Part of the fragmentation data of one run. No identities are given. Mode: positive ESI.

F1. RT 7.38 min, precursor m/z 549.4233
{"peak_list": [[149.0543,0.17],[151.1226,0.18],[158.9687,0.17],[181.1308,0.19],[207.0469,0.18],[209.1467,0.19],[210.0795,0.21],[215.1100,0.17],[251.0905,0.19],[265.0957,0.30],[277.1796,0.19],[339.2950,0.21],[447.3011,0.21],[449.3389,0.19],[490.3509,0.23],[507.3341,0.24],[546.3293,0.17],[546.4024,0.22],[546.8685,0.17],[547.3058,0.27],[547.3605,1.00],[547.3964,0.57]]}

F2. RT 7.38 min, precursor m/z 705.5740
{"peak_list": [[137.8948,0.35],[151.1143,0.39],[185.0755,0.35],[218.2038,0.36],[223.0775,0.39],[233.0743,0.47],[235.0549,0.34],[254.0169,0.35],[338.0014,0.34],[349.0804,0.37],[363.1747,0.34],[365.1306,0.40],[401.2264,0.45],[419.2916,0.35],[449.3190,0.39],[463.2157,0.50],[501.2120,0.40],[545.7205,0.35],[549.3766,0.51],[702.4319,0.43],[703.4324,0.66],[703.4736,1.00]]}

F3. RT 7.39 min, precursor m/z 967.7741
{"peak_list": [[109.1007,0.33],[124.0848,0.34],[126.0641,0.30],[132.8970,0.34],[200.1382,0.33],[221.1216,0.30],[223.0538,0.30],[265.1821,0.29],[396.3422,0.30],[437.3368,0.31],[449.3185,0.69],[450.3254,1.00],[451.3379,0.44],[453.3669,0.30],[455.3467,0.32],[520.3658,0.40],[523.3458,0.30],[661.4614,0.34],[673.3936,0.35],[737.4711,0.44],[770.9131,0.36],[965.6188,0.58]]}

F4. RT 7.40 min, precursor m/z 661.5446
{"peak_list": [[119.0380,0.20],[134.1079,0.22],[137.0904,0.20],[149.0956,0.17],[175.1514,0.20],[179.0627,0.20],[192.1237,0.22],[237.1725,0.26],[263.1331,0.18],[295.2329,0.18],[333.1669,0.19],[361.2159,0.24],[361.2423,0.19],[362.2224,0.20],[366.2775,0.24],[377.1231,0.19],[409.2204,0.18],[459.3099,0.18],[517.3787,0.22],[657.7944,0.20],[658.4949,0.23],[659.4505,1.00]]}

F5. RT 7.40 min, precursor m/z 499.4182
{"peak_list": [[107.0870,0.49],[119.0829,0.42],[120.9920,0.47],[149.1411,0.56],[166.0921,0.50],[169.0343,0.50],[187.0992,0.44],[203.1387,0.44],[205.1229,0.47],[226.9490,0.46],[235.1318,0.48],[242.1936,0.43],[251.1600,0.58],[261.1416,0.71],[261.1659,0.48],[293.1724,0.80],[484.3682,0.45],[493.5797,0.45],[495.8547,0.44],[496.3540,1.00],[496.8433,0.48],[497.3526,0.69]]}

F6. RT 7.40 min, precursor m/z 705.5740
{"peak_list": [[111.0828,0.43],[116.9664,0.45],[125.0569,0.45],[131.0831,0.43],[148.1187,0.50],[195.0787,0.44],[235.1335,0.49],[237.1541,0.43],[239.2441,0.45],[291.1979,0.59],[307.1908,0.45],[339.1688,0.46],[363.1407,0.50],[365.1367,0.69],[419.1597,0.47],[458.2943,0.43],[465.3196,0.47],[524.0284,0.45],[571.4034,0.59],[702.4515,0.64],[703.4602,1.00],[703.4829,0.48]]}

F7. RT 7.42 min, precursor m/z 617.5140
{"peak_list": [[105.0693,0.21],[107.0809,0.24],[129.0178,0.26],[155.0792,0.25],[171.0051,0.22],[185.1136,0.27],[188.1044,0.23],[203.0156,0.21],[227.1338,0.21],[231.0178,0.23],[253.2002,0.23],[317.1735,1.00],[318.1757,0.74],[348.2343,0.26],[362.9478,0.23],[363.2112,0.31],[395.2349,0.22],[461.1814,0.24],[525.2132,0.24],[612.6502,0.22],[615.3517,0.21],[615.4188,0.72]]}

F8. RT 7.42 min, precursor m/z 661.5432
{"peak_list": [[111.0809,0.44],[145.1019,0.37],[185.0081,0.41],[199.1073,0.37],[317.2081,0.40],[323.2646,0.38],[331.1456,0.41],[333.1624,0.62],[347.2271,0.59],[361.2384,0.63],[367.3367,0.38],[389.2269,0.68],[401.2190,0.41],[473.2853,0.39],[476.3500,0.51],[501.3373,0.45],[503.4010,0.39],[505.3457,0.38],[562.3512,0.40],[619.4052,0.38],[658.4346,0.38],[659.4454,1.00]]}

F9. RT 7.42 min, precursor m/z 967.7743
{"peak_list": [[178.1009,0.69],[227.0964,0.70],[261.0087,0.65],[298.2580,0.66],[318.2785,0.66],[325.1754,0.70],[387.2258,0.66],[464.2355,0.69],[471.3492,0.71],[473.3113,0.65],[474.2765,0.69],[475.3354,0.80],[521.3539,1.00],[537.3686,0.76],[537.4239,0.69],[585.4787,0.66],[629.4077,0.79],[659.3687,0.74],[958.4485,0.70],[964.6300,0.95],[965.6285,0.98],[965.6841,0.70]]}

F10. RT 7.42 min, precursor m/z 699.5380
{"peak_list": [[187.1565,0.25],[203.1457,0.27],[226.9586,0.35],[227.1276,0.27],[243.1356,0.25],[379.1498,0.25],[384.4146,0.26],[387.2777,0.28],[389.2582,0.25],[391.2176,0.25],[401.2301,1.00],[402.2262,0.45],[404.2799,0.28],[416.2989,0.27],[419.2497,0.57],[419.8403,0.32],[455.3834,0.31],[695.4816,0.35],[696.4688,0.48],[696.5641,0.35],[696.6013,0.25],[697.4743,0.99]]}

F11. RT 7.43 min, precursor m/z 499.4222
{"peak_list": [[105.0718,0.46],[107.0830,0.48],[110.0688,0.53],[121.0981,0.61],[136.1236,0.43],[139.1096,0.55],[150.1392,0.43],[159.1144,0.44],[187.1075,0.51],[191.1054,0.45],[191.1329,0.49],[193.1230,0.50],[211.0061,0.46],[217.1391,0.72],[226.9523,0.50],[265.2477,1.00],[334.2466,0.43],[340.2907,0.45],[341.2855,0.47],[496.3585,0.52],[496.8493,0.93],[497.3545,0.88]]}

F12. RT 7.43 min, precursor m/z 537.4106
{"peak_list": [[95.0495,0.53],[123.8746,0.41],[128.9473,0.41],[131.0787,0.47],[135.0839,0.48],[135.1152,0.44],[141.0654,0.56],[190.1034,0.58],[223.0909,0.55],[225.1178,0.54],[239.0168,0.46],[249.1473,0.44],[265.1480,0.48],[335.2255,0.44],[399.3014,0.44],[433.2698,0.46],[463.3191,0.45],[473.3069,0.52],[529.5744,0.50],[534.4408,0.42],[535.3101,0.43],[535.3724,1.00]]}

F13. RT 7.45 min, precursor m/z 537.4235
{"peak_list": [[147.1139,0.29],[159.1145,0.26],[197.9699,0.26],[209.0782,0.27],[209.1070,0.32],[209.7689,0.30],[210.0829,0.28],[211.1392,0.30],[212.0938,0.32],[243.9054,0.30],[251.0565,0.43],[258.2374,0.32],[268.0563,0.29],[277.0082,0.33],[282.1366,0.43],[283.2853,0.28],[406.3060,0.29],[457.3889,0.30],[471.7815,0.31],[473.4156,0.31],[535.3728,1.00],[535.4419,0.27]]}

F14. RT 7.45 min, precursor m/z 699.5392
{"peak_list": [[109.1051,0.18],[153.0923,0.21],[195.2097,0.20],[201.1499,0.27],[251.2014,0.19],[267.2787,0.19],[277.1902,0.20],[324.2561,0.23],[335.2167,0.21],[362.1796,0.30],[381.3954,0.20],[383.2034,0.19],[401.2325,1.00],[402.2307,0.26],[403.2332,0.26],[463.3666,0.20],[683.8661,0.20],[695.4576,0.29],[695.4872,0.25],[696.4700,0.42],[696.9653,0.20],[697.4662,0.80]]}

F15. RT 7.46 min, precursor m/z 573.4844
{"peak_list": [[107.8808,0.33],[137.0905,0.32],[147.1209,0.57],[149.1078,0.35],[193.1506,0.30],[233.0806,0.32],[243.2037,0.30],[273.1819,0.30],[279.1633,0.33],[319.1766,0.31],[333.0553,0.32],[333.1642,0.36],[359.3690,0.32],[361.2693,0.32],[366.3501,0.41],[388.1821,0.30],[437.3065,0.30],[514.3505,0.30],[520.6429,0.30],[567.0576,0.31],[569.3735,0.42],[571.4017,1.00]]}

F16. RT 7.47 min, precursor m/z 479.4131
{"peak_list": [[95.0825,0.09],[107.0809,0.10],[130.0811,0.10],[133.1058,0.11],[153.0626,0.09],[154.0014,0.11],[160.0765,0.09],[184.1112,0.10],[198.1796,0.11],[222.9381,0.09],[223.0955,0.09],[223.1303,1.00],[224.1344,0.32],[259.0558,0.09],[275.2763,0.09],[303.3102,0.08],[315.1854,0.08],[317.2009,0.09],[361.1542,0.08],[373.8558,0.09],[435.2339,0.09],[477.3064,0.12]]}

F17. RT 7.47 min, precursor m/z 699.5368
{"peak_list": [[191.1090,0.25],[226.9524,0.53],[234.1688,0.22],[243.1432,0.39],[271.2102,0.23],[316.0721,0.24],[362.9348,0.22],[401.2328,1.00],[402.2399,0.22],[403.2361,0.31],[427.2340,0.41],[484.3679,0.24],[513.3802,0.34],[565.0611,0.27],[633.4441,0.30],[665.5187,0.26],[695.4162,0.33],[695.4658,0.26],[695.6158,0.29],[696.4641,0.51],[697.4623,0.95],[697.5413,0.41]]}

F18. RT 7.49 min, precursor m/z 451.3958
{"peak_list": [[93.0697,0.43],[105.0690,0.53],[123.1152,0.66],[143.0830,0.85],[148.1212,0.47],[149.1394,0.45],[157.0966,0.48],[159.1157,0.53],[163.0844,0.46],[171.1142,0.53],[173.1321,0.44],[174.1408,0.53],[187.1492,1.00],[189.1558,0.41],[197.1271,0.60],[201.1635,0.74],[203.1720,0.50],[213.1228,0.41],[215.1732,0.60],[267.2231,0.41],[273.1852,0.45],[281.1903,0.43]]}

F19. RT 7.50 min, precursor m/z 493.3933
{"peak_list": [[109.1049,0.09],[135.0815,0.08],[146.1072,0.07],[159.0867,0.08],[181.0843,0.11],[191.1046,0.08],[205.1174,0.07],[223.1519,0.08],[246.1056,0.09],[251.1286,0.08],[261.1660,0.08],[276.7794,0.07],[282.1748,0.08],[362.2018,0.09],[433.3358,0.08],[449.2340,0.07],[453.3347,1.00],[454.3426,0.26],[454.3992,0.13],[455.3324,0.07],[490.2897,0.09],[491.3600,0.15]]}

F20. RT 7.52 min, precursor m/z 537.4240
{"peak_list": [[59.9888,0.17],[68.0288,0.21],[95.0863,0.27],[149.0083,0.18],[203.1712,0.21],[207.1358,0.31],[210.0826,0.19],[247.0331,0.17],[253.2539,0.20],[265.1337,0.22],[265.2406,0.20],[267.1190,0.21],[287.0504,0.23],[368.3243,0.18],[382.3041,0.18],[403.3087,0.17],[455.2389,0.19],[489.8187,0.27],[519.3596,0.19],[534.3750,0.31],[534.4191,0.31],[535.3631,1.00]]}

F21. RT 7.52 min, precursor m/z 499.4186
{"peak_list": [[97.1078,0.52],[153.0970,0.58],[166.0922,0.50],[177.0859,0.53],[184.0761,0.52],[191.1066,0.56],[193.1170,1.00],[205.8186,0.57],[223.1311,0.57],[226.9454,0.59],[227.1187,0.70],[232.1192,0.65],[249.1566,0.58],[319.2939,0.63],[345.2607,0.55],[371.2228,0.73],[441.3369,0.51],[450.4107,0.57],[463.7427,0.53],[482.4223,0.60],[483.5323,0.51],[497.3597,0.65]]}

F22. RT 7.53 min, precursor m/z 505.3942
{"peak_list": [[58.0623,0.40],[59.9842,0.39],[107.0521,0.40],[162.0627,0.37],[164.8414,0.47],[179.1028,0.40],[183.1196,0.45],[195.0650,0.41],[207.0386,0.37],[211.1621,0.38],[219.1001,0.55],[223.1306,1.00],[249.1081,0.82],[251.1760,0.47],[252.8870,0.69],[281.3138,0.50],[295.2469,0.42],[305.1417,0.38],[308.9677,0.43],[443.9309,0.40],[463.3105,0.58],[503.2894,0.54]]}

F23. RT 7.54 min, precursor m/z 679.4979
{"peak_list": [[91.8718,0.34],[92.0034,0.38],[111.0494,0.34],[125.0971,0.42],[145.1043,0.36],[149.1103,0.34],[203.1571,0.36],[211.0916,0.84],[225.1079,0.35],[231.1841,0.38],[232.1405,0.36],[281.1371,0.38],[320.2375,0.37],[347.2183,0.51],[423.1947,0.90],[491.3289,0.59],[492.3406,0.58],[505.3507,0.65],[506.3492,0.53],[534.3672,0.36],[592.4376,0.38],[677.4590,1.00]]}

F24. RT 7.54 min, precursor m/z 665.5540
{"peak_list": [[155.0644,0.18],[161.1425,0.17],[179.1826,0.17],[209.0775,0.31],[211.0923,0.23],[262.1440,0.18],[313.2827,0.24],[323.1180,0.17],[353.2314,1.00],[361.2299,0.18],[408.2315,0.21],[409.2526,0.45],[410.2454,0.18],[411.2658,0.16],[444.8741,0.18],[513.3770,0.18],[527.3390,0.18],[621.4774,0.19],[622.4941,0.19],[650.4308,0.25],[662.4589,0.39],[663.4604,0.58]]}

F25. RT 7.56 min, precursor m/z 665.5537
{"peak_list": [[109.1028,0.18],[149.1321,0.23],[157.1103,0.19],[159.8451,0.21],[165.0891,0.18],[209.0740,0.22],[229.1434,0.18],[287.2043,0.20],[297.2695,0.20],[350.1813,0.19],[353.1924,0.28],[353.2309,1.00],[354.2361,0.25],[409.2526,0.54],[523.3619,0.29],[547.3466,0.18],[557.9598,0.18],[584.0934,0.18],[607.4124,0.19],[630.9118,0.19],[662.4548,0.51],[663.4564,0.46]]}

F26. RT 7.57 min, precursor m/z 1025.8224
{"peak_list": [[135.1139,0.47],[138.1077,0.43],[192.1125,0.40],[243.0641,0.47],[301.2082,0.45],[359.1277,0.39],[365.0836,0.40],[431.3161,0.42],[459.9137,0.40],[471.2928,0.47],[505.3468,0.79],[506.3537,0.55],[517.2544,0.48],[533.3896,0.64],[549.3867,0.64],[561.3824,1.00],[562.3697,0.65],[565.7654,0.42],[589.4052,0.52],[617.4236,0.44],[681.3348,0.45],[1022.6498,0.48]]}

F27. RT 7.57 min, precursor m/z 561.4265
{"peak_list": [[59.9964,0.13],[152.1463,0.14],[155.1113,0.12],[186.1648,0.13],[187.2054,0.13],[195.1010,0.15],[244.9932,0.13],[249.1098,1.00],[250.1091,0.49],[251.1128,0.21],[263.1638,0.22],[277.1368,0.12],[305.1382,0.87],[306.1357,0.23],[349.2775,0.22],[377.1194,0.13],[451.2255,0.13],[493.3551,0.14],[524.3571,0.26],[524.8555,0.22],[525.3641,0.22],[559.3894,0.27]]}

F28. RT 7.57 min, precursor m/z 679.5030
{"peak_list": [[173.1259,0.21],[197.1060,0.21],[211.0984,0.23],[227.0303,0.21],[227.1262,0.20],[313.2043,0.20],[367.2145,0.26],[375.2296,0.21],[384.2311,0.21],[385.2335,0.26],[385.2584,0.31],[389.2249,0.21],[400.2554,0.20],[421.2674,0.30],[435.2296,0.27],[436.2590,0.21],[517.3267,0.20],[662.4492,0.23],[675.4796,0.26],[676.4927,0.36],[677.4343,0.33],[677.4670,1.00]]}

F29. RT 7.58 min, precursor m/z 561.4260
{"peak_list": [[58.0032,0.16],[111.8660,0.14],[169.0938,0.13],[189.0027,0.13],[191.1768,0.13],[218.1071,0.14],[219.0596,0.13],[249.1102,1.00],[250.1081,0.20],[257.2505,0.19],[261.1458,0.23],[305.1379,0.41],[306.1395,0.18],[319.2263,0.17],[332.1522,0.12],[375.2219,0.14],[524.3799,0.12],[525.8785,0.15],[543.4008,0.15],[558.9373,0.14],[559.3825,0.15],[559.4147,0.36]]}

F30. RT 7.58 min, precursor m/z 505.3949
{"peak_list": [[107.0480,0.49],[120.9221,0.53],[163.0793,0.49],[177.0779,0.45],[181.1229,0.45],[182.1306,0.54],[184.8863,0.50],[207.1101,0.50],[233.0776,0.55],[246.2804,0.62],[249.1129,0.74],[251.1264,0.77],[252.1601,0.45],[258.7869,0.48],[321.2476,0.49],[393.4222,0.47],[395.8714,0.63],[404.3756,0.48],[407.8420,0.55],[461.3135,0.50],[492.9793,0.60],[503.3399,1.00]]}

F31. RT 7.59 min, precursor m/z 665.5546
{"peak_list": [[183.1733,0.23],[211.0984,0.25],[239.1274,0.24],[256.2309,0.30],[279.1898,0.27],[323.2931,0.27],[335.8591,0.24],[351.2145,0.31],[353.2289,0.74],[354.2313,0.34],[407.2385,0.28],[409.2539,1.00],[410.2586,0.32],[452.3160,0.26],[461.3391,0.24],[547.3630,0.25],[648.4663,0.24],[661.4547,0.24],[662.3558,0.48],[662.4095,0.26],[663.3593,0.37],[663.4767,0.97]]}

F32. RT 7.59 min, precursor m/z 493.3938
{"peak_list": [[107.0871,0.53],[109.0592,0.49],[109.0987,0.44],[141.9737,0.48],[163.1251,0.65],[177.0938,0.45],[181.0912,1.00],[191.1053,0.41],[203.1768,0.46],[204.1701,0.49],[218.8683,0.45],[235.7324,0.56],[278.1640,0.56],[375.2006,0.44],[400.0287,0.40],[405.2999,0.52],[419.3391,0.52],[423.3434,0.45],[472.3770,0.55],[475.3379,0.52],[491.3383,0.73],[491.3836,0.43]]}

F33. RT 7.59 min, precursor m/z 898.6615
{"peak_list": [[235.2106,0.47],[249.1114,0.83],[263.1139,0.57],[333.1641,0.47],[335.1998,0.52],[345.2348,0.47],[347.1477,0.49],[403.2120,0.47],[422.2516,0.55],[479.2957,0.71],[485.3136,0.47],[491.2897,0.51],[505.3523,0.65],[561.3940,0.54],[597.4149,0.71],[629.3900,0.47],[657.4400,0.48],[690.4516,0.54],[856.5797,0.54],[870.0590,0.47],[895.5960,1.00],[896.1008,0.62]]}

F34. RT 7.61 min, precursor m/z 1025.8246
{"peak_list": [[140.0704,0.38],[179.0814,0.34],[215.1948,0.32],[237.1114,0.35],[264.1309,0.32],[339.0555,0.37],[387.2519,0.39],[403.1410,0.34],[411.3554,0.34],[447.3478,0.34],[546.3623,0.38],[547.3528,0.46],[559.3633,0.40],[561.3705,1.00],[665.4904,0.46],[768.5134,0.33],[1021.7051,0.51],[1021.8101,0.34],[1022.7277,0.41],[1023.6456,0.51],[1023.7031,0.40],[1023.7226,0.80]]}

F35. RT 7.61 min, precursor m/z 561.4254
{"peak_list": [[62.9998,0.30],[221.2282,0.33],[223.1074,0.31],[233.1110,0.32],[249.1046,0.57],[259.1294,0.33],[261.1487,0.40],[263.1618,0.79],[277.1515,0.33],[287.1403,0.32],[298.9451,0.33],[303.1630,0.30],[305.1339,1.00],[307.1859,0.41],[308.0838,0.33],[337.2454,0.35],[446.2777,0.41],[493.3503,0.32],[524.3510,0.44],[525.3633,0.45],[559.3874,0.84],[559.5298,0.31]]}

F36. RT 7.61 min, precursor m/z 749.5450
{"peak_list": [[99.0812,0.26],[103.0578,0.24],[125.0986,0.34],[139.0438,0.25],[171.1142,0.26],[209.1009,0.32],[215.1773,0.24],[249.2100,0.24],[263.1759,0.26],[267.1211,0.68],[387.2564,0.36],[417.2245,0.24],[435.3499,0.24],[491.3132,0.26],[493.2343,0.29],[505.3421,0.40],[629.4619,0.55],[630.4595,0.24],[686.4349,0.24],[687.5206,0.24],[745.5147,0.46],[747.5274,1.00]]}

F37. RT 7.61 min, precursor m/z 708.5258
{"peak_list": [[112.0975,0.09],[205.0832,0.08],[205.1259,0.07],[266.1093,0.12],[301.3049,0.08],[307.1561,0.10],[353.2057,0.08],[365.1368,0.16],[389.2018,0.08],[413.1929,0.09],[483.3614,0.09],[508.2084,0.08],[527.3251,0.08],[554.3583,0.09],[621.4105,0.11],[691.4210,0.11],[704.5065,0.13],[705.3793,1.00],[705.4528,0.38],[705.5024,0.20],[706.3843,0.28],[706.4785,0.34]]}

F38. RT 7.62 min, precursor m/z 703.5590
{"peak_list": [[154.0482,0.24],[187.0775,0.23],[195.1122,0.25],[205.2028,0.23],[239.0914,0.25],[253.1463,0.22],[277.1700,0.22],[283.1009,0.22],[344.2638,0.22],[359.2106,0.38],[361.2222,0.24],[397.2059,0.24],[401.2295,0.80],[402.2412,0.48],[403.2536,0.23],[446.2465,0.27],[585.4292,1.00],[586.4416,0.62],[699.9803,0.25],[700.4945,0.35],[701.4523,0.44],[701.4907,0.38]]}

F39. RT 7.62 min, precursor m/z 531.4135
{"peak_list": [[67.9664,0.42],[107.0643,0.49],[107.0808,0.43],[109.1027,0.43],[117.0653,0.40],[119.0813,0.43],[139.0645,0.41],[143.0846,0.64],[147.1111,0.41],[176.0287,0.43],[189.1720,0.61],[191.0776,0.43],[255.1527,0.41],[265.1366,0.54],[307.2708,0.46],[321.9747,0.49],[397.2292,0.60],[460.2928,0.54],[461.3173,0.43],[529.2817,0.45],[529.3408,0.97],[529.3910,1.00]]}

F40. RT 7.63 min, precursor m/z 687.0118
{"peak_list": [[166.0869,0.22],[180.2166,0.18],[191.9197,0.17],[209.0747,0.31],[210.0910,0.17],[245.0801,0.18],[247.1578,0.18],[307.1486,0.17],[345.0201,0.19],[360.2311,0.18],[361.2335,0.28],[363.2238,0.18],[385.2444,0.26],[389.2226,0.34],[417.2828,0.17],[603.4467,0.21],[683.4843,0.39],[683.4916,0.33],[683.5714,0.18],[684.4714,0.35],[685.2222,0.17],[685.4680,1.00]]}

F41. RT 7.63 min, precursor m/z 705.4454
{"peak_list": [[109.0653,0.16],[159.0815,0.17],[230.1297,0.15],[235.0975,0.16],[237.0743,0.16],[243.1662,0.30],[270.1335,0.16],[317.1721,0.16],[372.2383,0.17],[377.2348,0.17],[379.1955,0.18],[379.2052,0.18],[401.2287,0.40],[402.2626,0.16],[403.2372,0.26],[405.2274,0.17],[421.2678,0.22],[586.4322,0.19],[645.4136,0.19],[702.4755,0.22],[703.4969,1.00],[703.5757,0.34]]}

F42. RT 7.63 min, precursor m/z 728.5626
{"peak_list": [[177.1703,0.37],[184.0704,0.45],[194.9981,0.34],[227.1278,0.35],[346.1624,0.47],[387.2472,1.00],[388.2503,0.47],[401.2639,0.35],[469.2429,0.38],[471.2530,0.47],[493.3620,0.41],[523.2152,0.40],[618.8171,0.39],[661.3616,0.52],[668.5891,0.37],[670.4344,0.48],[725.4866,0.61],[725.5445,0.61],[726.1599,0.48],[726.4547,0.44],[726.4973,0.94],[726.7205,0.39]]}

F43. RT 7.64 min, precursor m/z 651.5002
{"peak_list": [[119.0053,0.19],[128.0162,0.19],[137.1392,0.21],[175.1144,0.20],[205.1428,0.23],[280.1938,0.19],[283.1139,0.20],[291.1977,0.20],[368.1712,0.20],[370.2154,0.19],[438.3124,0.23],[585.4225,0.53],[586.3929,0.24],[587.4163,0.24],[589.3937,0.27],[591.4303,0.34],[633.4536,0.21],[648.4456,0.42],[648.4965,0.24],[648.9336,0.24],[649.4326,0.74],[649.4536,1.00]]}

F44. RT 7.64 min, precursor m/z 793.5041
{"peak_list": [[107.0890,0.40],[184.0712,0.60],[189.1611,0.38],[263.1845,0.41],[269.0038,0.39],[271.1375,0.38],[283.1574,0.41],[363.2352,0.43],[455.1959,0.39],[473.3364,0.40],[476.3524,0.39],[483.2956,0.39],[485.2924,0.41],[536.3448,0.39],[673.4893,0.97],[674.4827,0.55],[715.4907,0.40],[789.5754,0.41],[790.5082,0.39],[791.3972,0.43],[791.5354,1.00],[791.6630,0.40]]}

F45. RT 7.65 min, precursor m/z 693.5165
{"peak_list": [[95.0850,0.10],[107.0850,0.10],[125.0955,0.22],[171.1005,0.17],[193.0825,0.13],[211.0968,0.52],[212.0948,0.13],[227.1261,0.24],[249.1094,0.18],[353.2325,0.14],[383.2199,0.11],[399.2133,0.10],[401.2267,0.16],[437.2134,0.57],[438.2252,0.24],[483.3660,0.23],[505.3510,1.00],[506.3558,0.26],[537.3959,0.15],[587.4067,0.11],[690.4653,0.12],[691.5089,0.44]]}

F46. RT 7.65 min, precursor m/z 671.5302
{"peak_list": [[107.0855,0.13],[109.1007,0.18],[125.0953,0.30],[171.1020,0.50],[227.1276,1.00],[228.1330,0.29],[245.1453,0.15],[261.1113,0.17],[261.1425,0.12],[317.1601,0.16],[397.2234,0.32],[415.2361,0.39],[416.2334,0.13],[417.2254,0.24],[418.2273,0.13],[419.2465,0.14],[483.3680,0.44],[484.3733,0.14],[642.4201,0.20],[656.8311,0.13],[669.4165,0.21],[669.4600,0.14]]}

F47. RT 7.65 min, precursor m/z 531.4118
{"peak_list": [[138.1004,0.55],[147.1112,0.58],[160.0789,0.60],[162.0930,0.53],[173.0968,0.53],[181.1604,0.60],[195.1038,0.61],[195.1371,0.61],[205.0775,0.66],[207.1158,0.58],[217.2005,0.52],[231.0902,0.64],[241.1426,0.61],[242.9897,0.90],[247.1017,0.60],[249.1185,0.73],[251.1285,0.73],[264.2246,0.71],[338.3161,0.52],[511.0229,0.64],[529.3401,0.78],[529.4158,1.00]]}

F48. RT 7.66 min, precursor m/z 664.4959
{"peak_list": [[124.0893,0.16],[147.0806,0.17],[211.0911,0.32],[212.1021,0.23],[291.1708,0.19],[293.2171,0.16],[351.2112,0.24],[353.2266,0.17],[370.2463,0.16],[409.2545,0.17],[429.2967,0.16],[515.8532,0.16],[587.4575,0.17],[605.3948,0.16],[644.6314,0.16],[645.4825,0.24],[649.4487,0.23],[661.3518,0.41],[661.3871,0.20],[661.4518,1.00],[662.3508,0.25],[662.4619,0.40]]}

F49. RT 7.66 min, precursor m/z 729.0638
{"peak_list": [[218.0483,0.30],[219.1347,0.33],[299.1926,0.34],[305.1360,0.36],[332.1956,0.25],[364.1741,0.26],[429.2643,0.43],[501.4037,0.25],[561.3798,0.35],[670.4282,0.31],[722.1183,0.25],[725.5020,1.00],[725.5836,0.40],[725.8571,0.26],[726.1646,0.25],[726.4968,0.32],[726.5471,0.33],[726.9855,0.27],[727.1609,0.27],[727.3826,0.38],[727.5039,1.00],[727.5612,0.30]]}

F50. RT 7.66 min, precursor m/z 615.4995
{"peak_list": [[109.1049,0.73],[110.1084,0.80],[117.0675,0.64],[123.1143,0.64],[123.8922,0.66],[159.1185,0.72],[181.9401,0.64],[213.1140,1.00],[237.1389,0.65],[291.1573,0.66],[294.1372,0.85],[321.2332,0.64],[331.1707,0.85],[336.2235,0.66],[345.2384,0.64],[347.2247,0.86],[363.2166,0.81],[413.2491,0.99],[444.3958,0.66],[537.3083,0.74],[540.2855,0.64],[613.4476,0.96]]}

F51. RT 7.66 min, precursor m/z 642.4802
{"peak_list": [[225.2271,0.19],[255.1752,0.18],[278.1375,0.23],[305.1658,0.20],[315.1527,0.27],[317.1742,1.00],[318.1793,0.26],[347.2189,0.25],[370.2731,0.20],[432.2642,0.18],[439.3951,0.24],[472.2628,0.19],[477.3147,0.22],[479.3246,0.19],[584.3846,0.20],[585.4221,0.20],[592.1033,0.20],[621.6406,0.19],[639.4359,0.20],[639.4487,0.27],[639.4637,0.25],[640.4868,0.23]]}

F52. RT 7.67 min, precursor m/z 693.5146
{"peak_list": [[99.0931,0.15],[133.0989,0.24],[211.0950,0.56],[227.1263,0.16],[237.1112,0.19],[305.1865,0.15],[377.2467,0.16],[397.2159,0.18],[401.2263,0.23],[411.2423,0.15],[435.2376,0.22],[437.2173,0.34],[479.2607,0.15],[505.3432,0.15],[506.3535,0.29],[517.3717,0.16],[534.3897,0.16],[535.3693,0.16],[631.4410,0.21],[689.4649,0.20],[690.4688,0.42],[691.4785,1.00]]}

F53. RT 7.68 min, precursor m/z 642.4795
{"peak_list": [[185.1297,0.13],[205.1999,0.13],[232.1282,0.15],[261.1097,0.21],[304.9677,0.13],[313.2597,0.15],[317.1727,1.00],[318.1736,0.37],[329.2085,0.15],[347.2242,0.21],[369.0534,0.12],[389.2289,0.16],[431.2394,0.15],[478.3338,0.13],[486.3599,0.13],[487.3214,0.13],[571.4078,0.13],[577.4149,0.17],[639.4324,0.17],[639.5129,0.22],[640.4323,0.12],[640.4677,0.21]]}

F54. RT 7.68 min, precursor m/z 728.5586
{"peak_list": [[176.1080,0.37],[301.2115,0.39],[329.2407,0.42],[334.9485,0.37],[351.1978,0.41],[401.2354,0.43],[401.2822,0.42],[402.2335,0.40],[417.2201,0.45],[429.3131,0.39],[435.2750,0.52],[517.3745,0.46],[539.2776,0.37],[586.4264,0.37],[623.4614,0.44],[659.4620,0.38],[659.4929,0.40],[663.5139,0.40],[725.4891,1.00],[725.8219,0.59],[726.1627,0.41],[726.6024,0.52]]}

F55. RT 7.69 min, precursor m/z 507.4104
{"peak_list": [[76.9155,0.26],[96.1264,0.34],[97.0625,0.24],[99.0474,0.24],[181.0798,0.29],[184.8887,0.30],[190.1358,0.25],[195.0991,0.83],[223.1277,0.30],[251.1248,0.25],[256.2177,0.30],[313.2709,1.00],[328.3247,0.26],[335.2538,0.27],[355.3010,0.24],[376.8524,0.39],[379.2573,0.28],[451.3515,0.26],[466.3062,0.25],[505.0922,0.27],[505.2888,0.36],[505.3491,0.66]]}

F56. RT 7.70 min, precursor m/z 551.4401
{"peak_list": [[98.0702,0.16],[107.9095,0.19],[135.0050,0.18],[157.1186,0.17],[199.1490,0.20],[209.0784,0.40],[210.0822,0.18],[233.1196,0.18],[267.0731,0.21],[277.2224,0.16],[294.1436,0.16],[307.1730,0.25],[341.3075,0.31],[422.2631,0.18],[483.3915,0.19],[510.3885,0.17],[537.3950,0.17],[545.5296,0.18],[547.7892,0.17],[548.4022,0.38],[549.3724,1.00],[549.4707,0.17]]}

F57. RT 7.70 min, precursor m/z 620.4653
{"peak_list": [[147.1158,0.13],[179.1929,0.13],[209.1164,0.22],[302.1817,0.13],[335.1859,0.31],[345.2157,0.17],[347.2249,0.20],[362.1999,0.18],[364.1780,0.20],[364.2513,0.15],[367.2101,0.31],[423.3058,0.13],[468.4041,0.15],[549.3699,0.17],[549.4122,0.20],[588.3701,0.17],[591.9814,0.15],[605.4568,0.19],[617.4380,1.00],[617.9189,0.16],[618.4323,0.52],[618.9025,0.14]]}

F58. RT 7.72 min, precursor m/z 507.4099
{"peak_list": [[119.0944,0.31],[125.0947,0.25],[195.1033,0.36],[196.1077,0.26],[207.0985,0.27],[226.0904,0.29],[226.1382,0.28],[233.0167,0.25],[251.1281,0.41],[314.2860,0.25],[336.2636,0.30],[357.2345,0.32],[373.2598,0.24],[379.8583,0.25],[418.0165,0.26],[449.3391,0.31],[471.7287,0.35],[477.2385,0.28],[487.3727,0.24],[504.3289,0.24],[505.0303,0.25],[505.3528,1.00]]}

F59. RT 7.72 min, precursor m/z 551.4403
{"peak_list": [[92.9499,0.09],[118.9642,0.11],[123.0393,0.09],[202.0869,0.10],[209.0810,0.16],[211.0940,0.39],[212.1005,0.14],[265.1063,0.10],[267.1180,0.17],[268.1371,0.09],[287.0862,0.08],[291.2013,0.09],[298.3504,0.08],[350.2593,0.08],[361.2787,0.12],[364.2936,0.09],[482.3653,0.09],[502.1431,0.09],[508.1768,0.09],[531.3738,0.14],[548.1437,0.09],[549.3757,1.00]]}

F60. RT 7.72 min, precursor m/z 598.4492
{"peak_list": [[120.0686,0.31],[167.1137,0.32],[196.0381,0.36],[206.8725,0.33],[218.0893,0.31],[277.1424,0.50],[315.1498,0.34],[398.2328,0.32],[411.8192,0.41],[493.3456,0.39],[533.3814,0.48],[535.4153,0.33],[544.8757,0.34],[552.3792,0.33],[561.8415,0.39],[565.6564,0.37],[591.3585,0.47],[595.4110,0.40],[595.4328,1.00],[595.5048,0.42],[596.4053,0.33],[596.4462,0.42]]}

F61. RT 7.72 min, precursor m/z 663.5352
{"peak_list": [[129.0601,0.26],[177.0990,0.28],[198.1291,0.29],[199.1296,0.27],[211.0912,0.36],[236.0909,0.29],[251.1246,0.32],[319.1854,0.32],[351.2086,0.76],[361.2430,0.41],[362.2336,0.27],[407.2024,0.31],[407.2451,0.57],[409.2296,0.34],[477.3518,0.65],[505.3504,0.66],[558.3307,0.34],[563.4075,0.33],[639.5822,0.30],[651.3383,0.26],[660.4585,0.29],[661.4620,1.00]]}

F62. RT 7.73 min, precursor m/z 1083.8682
{"peak_list": [[147.1233,0.37],[153.0945,0.37],[226.9514,0.70],[247.1329,0.37],[270.1435,0.52],[333.1772,0.45],[545.3682,0.36],[551.3929,0.94],[552.3921,1.00],[559.4153,0.45],[573.3653,0.56],[583.3533,0.41],[585.3795,0.43],[601.4154,0.38],[618.4467,0.44],[619.4608,0.39],[655.4352,0.41],[663.5088,0.43],[743.4451,0.42],[877.0586,0.38],[1081.7007,0.37],[1081.7423,0.45]]}

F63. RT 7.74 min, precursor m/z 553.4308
{"peak_list": [[211.0945,0.06],[267.1219,0.04],[551.3915,1.00]]}

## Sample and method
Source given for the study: LapTop
Acquired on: maXis
Study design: 47 runs from 96-well plate positions, measured on a maXis instrument.
Title: LapTop v2
